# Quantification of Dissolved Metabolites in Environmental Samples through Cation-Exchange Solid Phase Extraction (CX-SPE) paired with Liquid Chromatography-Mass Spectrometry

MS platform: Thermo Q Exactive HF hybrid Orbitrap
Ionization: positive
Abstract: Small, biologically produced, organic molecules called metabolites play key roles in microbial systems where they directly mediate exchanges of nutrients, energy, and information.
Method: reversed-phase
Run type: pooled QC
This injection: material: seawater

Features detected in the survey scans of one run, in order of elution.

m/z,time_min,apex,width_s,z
233.111,7.10,2.0e5,30,-
299.092,7.10,1.1e5,10,-
106.029,7.10,9.2e4,27,-
361.144,7.10,8.0e4,8,1
197.100,7.11,3.1e5,3,1
411.090,7.11,9.8e4,2,-
414.191,7.11,6.8e4,7,-
222.533,7.11,5.5e4,16,-
257.057,7.14,4.9e4,3,-
199.988,7.15,2.5e5,34,-
302.115,7.15,8.4e4,2,-
188.107,7.15,8.5e4,4,-
284.175,7.18,7.5e4,3,-
201.560,7.18,6.0e4,27,-
198.176,7.18,5.2e4,2,-
217.089,7.18,1.2e5,20,-
214.943,7.19,8.0e4,106,-
203.107,7.19,7.9e4,3,-
103.032,7.20,2.0e5,141,-
241.086,7.20,1.2e5,4,-
218.152,7.20,4.5e4,3,-
336.160,7.20,2.2e5,9,-
111.522,7.20,4.6e4,5,-
102.092,7.21,1.7e5,8,-
217.144,7.22,1.3e5,3,-
227.070,7.22,7.6e4,3,-
199.133,7.22,5.9e4,3,-
212.165,7.22,1.6e5,4,-
94.546,7.22,9.9e4,9,-
169.075,7.22,7.6e4,2,-
189.589,7.22,7.0e4,2,-
337.144,7.22,5.4e4,3,-
209.060,7.23,1.8e5,3,-
230.175,7.23,1.2e5,3,-
220.079,7.23,1.2e5,39,-
364.191,7.24,1.8e5,8,1
167.549,7.24,1.4e5,20,-
153.127,7.24,6.1e4,5,-
370.202,7.24,5.4e4,13,-
337.163,7.24,5.3e4,9,-
215.107,7.24,8.4e4,3,-
405.116,7.24,6.6e4,2,-
440.153,7.24,6.1e4,2,-
256.046,7.25,1.8e5,25,-
439.121,7.25,1.5e5,3,1
235.097,7.25,6.4e4,3,-
102.027,7.25,5.3e4,3,-
421.111,7.26,8.6e4,3,-
456.148,7.26,7.2e4,3,-
188.564,7.26,4.2e5,21,-
102.092,7.26,1.5e5,1,-
222.533,7.28,5.6e4,5,-
207.084,7.28,5.3e4,4,-
183.989,7.28,5.2e4,12,-
320.165,7.29,1.3e5,13,-
199.566,7.30,1.1e5,48,-
364.155,7.30,5.5e4,12,-
111.021,7.30,3.6e5,6,-
210.092,7.30,9.5e4,3,-
260.114,7.31,1.0e5,73,-
312.196,7.32,1.2e5,11,-
162.547,7.32,7.2e4,6,-
257.027,7.33,6.5e4,3,-
111.021,7.33,3.1e5,4,-
223.064,7.33,2.3e5,6,-
181.041,7.33,9.9e4,4,-
142.034,7.34,1.4e5,115,-
139.112,7.34,6.0e4,5,-
157.122,7.35,5.7e4,6,-
217.089,7.36,1.2e5,3,-
177.091,7.36,6.5e4,4,-
110.521,7.37,9.4e4,70,-
309.908,7.37,5.5e4,84,-
216.940,7.37,5.2e4,84,-
229.086,7.38,1.3e5,30,-
251.071,7.38,8.2e4,3,-
269.081,7.38,6.4e4,4,-
215.558,7.38,4.9e4,2,-
111.021,7.38,3.4e5,3,-
116.015,7.38,7.6e4,42,-
245.118,7.38,6.2e4,4,-
168.010,7.39,8.1e4,197,-
189.091,7.39,7.0e4,4,-
223.115,7.40,5.9e4,7,-
228.102,7.41,5.2e4,26,-
216.196,7.42,5.9e4,13,-
111.021,7.43,3.1e5,3,-
206.102,7.44,4.6e4,54,-
102.041,7.44,6.0e4,4,-
394.165,7.44,4.7e4,9,-
351.179,7.44,4.6e4,6,-
422.197,7.45,8.1e4,6,-
219.102,7.45,1.1e5,3,-
94.546,7.45,8.8e4,10,-
304.691,7.45,4.7e4,7,-
199.988,7.46,2.2e5,11,-
222.535,7.46,4.6e4,4,-
123.551,7.47,6.5e4,46,-
132.531,7.47,6.1e4,41,-
350.175,7.48,1.8e5,7,-
249.112,7.48,1.2e5,3,-
94.546,7.48,9.8e4,9,-
149.023,7.48,3.5e5,4,1
223.097,7.48,9.5e4,4,-
143.011,7.49,2.4e5,146,-
167.999,7.49,8.6e4,183,-
123.046,7.50,1.9e5,69,-
95.044,7.50,1.5e5,107,-
165.068,7.50,1.1e5,104,-
199.615,7.50,1.0e5,3,-
295.275,7.50,6.3e4,4,-
212.033,7.50,5.7e4,59,-
103.532,7.50,5.5e4,19,-
183.078,7.50,4.9e4,6,-
218.152,7.50,4.1e5,3,1
259.178,7.50,2.6e5,3,1
179.102,7.50,2.6e5,3,-
197.167,7.50,1.7e5,3,-
181.048,7.50,7.8e4,37,-
237.196,7.50,5.8e4,3,-
391.332,7.51,4.1e5,3,1
102.092,7.51,1.8e5,9,-
123.545,7.51,8.4e4,63,-
182.033,7.51,6.8e4,115,-
222.534,7.51,6.7e4,13,-
307.911,7.51,6.2e4,76,-
183.140,7.51,5.5e4,19,-
153.993,7.51,5.1e4,78,-
321.149,7.51,5.7e4,4,-
233.117,7.52,4.5e4,6,-
171.006,7.52,2.5e5,204,-
181.090,7.52,1.4e5,21,2
288.939,7.52,6.3e4,112,-
378.170,7.52,5.9e4,8,-
111.021,7.53,3.4e5,4,-
286.157,7.53,1.4e5,3,1
334.180,7.53,8.5e4,5,-
266.885,7.53,5.8e4,65,-
228.196,7.53,5.1e4,14,-
210.113,7.53,4.6e4,75,-
183.989,7.53,5.7e4,12,-
372.160,7.53,5.5e4,4,-
385.184,7.53,4.6e4,4,-
143.060,7.54,8.6e4,52,-
169.009,7.54,7.7e4,167,-
264.160,7.54,7.1e4,19,-
158.154,7.55,3.0e5,4,1
235.075,7.55,8.1e4,6,-
336.196,7.55,4.3e5,3,1
331.133,7.55,3.8e5,5,1
177.091,7.55,2.2e5,4,-
384.181,7.55,1.8e5,5,-
225.030,7.55,1.6e5,126,-
219.102,7.55,1.2e5,3,-
103.038,7.55,1.0e5,118,-
247.246,7.55,6.9e4,20,-
390.170,7.55,4.7e4,6,-
174.034,7.56,7.7e4,150,-
209.987,7.56,7.1e4,102,-
306.149,7.56,6.9e4,5,-
261.149,7.56,6.4e4,4,-
111.021,7.56,3.2e5,2,-
166.065,7.57,1.1e5,135,-
126.006,7.57,6.2e4,19,-
141.014,7.57,7.5e4,86,-
115.016,7.58,1.3e5,23,-
162.985,7.58,5.5e4,92,-
114.017,7.58,1.9e5,75,-
253.086,7.59,1.2e5,3,-
110.060,7.59,7.7e4,207,-
113.060,7.59,6.4e4,4,-
224.201,7.59,6.3e4,9,-
102.533,7.59,4.0e5,75,-
172.170,7.60,7.8e4,4,-
111.021,7.61,3.2e5,2,-
124.544,7.61,2.7e5,103,-
225.094,7.61,5.6e4,3,-
268.064,7.62,9.7e4,10,-
370.202,7.62,5.7e4,12,-
125.082,7.63,6.9e4,95,-
246.243,7.64,4.3e5,22,-
255.159,7.64,8.0e4,3,-
114.559,7.64,5.2e4,17,-
94.546,7.65,9.7e4,6,-
111.021,7.65,3.4e5,4,-
209.077,7.66,1.6e5,10,-
243.243,7.66,6.5e4,3,-
94.547,7.66,5.4e4,3,-
189.561,7.68,1.8e5,1,-
214.180,7.69,1.3e5,18,-
211.115,7.69,6.7e4,3,-
253.041,7.69,6.3e4,3,-
237.000,7.69,2.3e5,6,-
329.040,7.69,2.2e5,7,-
210.572,7.69,1.7e5,6,-
197.565,7.69,7.1e4,2,-
232.528,7.69,4.9e4,2,-
196.550,7.70,3.6e5,2,-
168.050,7.70,2.9e5,2,-
382.043,7.70,1.6e5,6,-
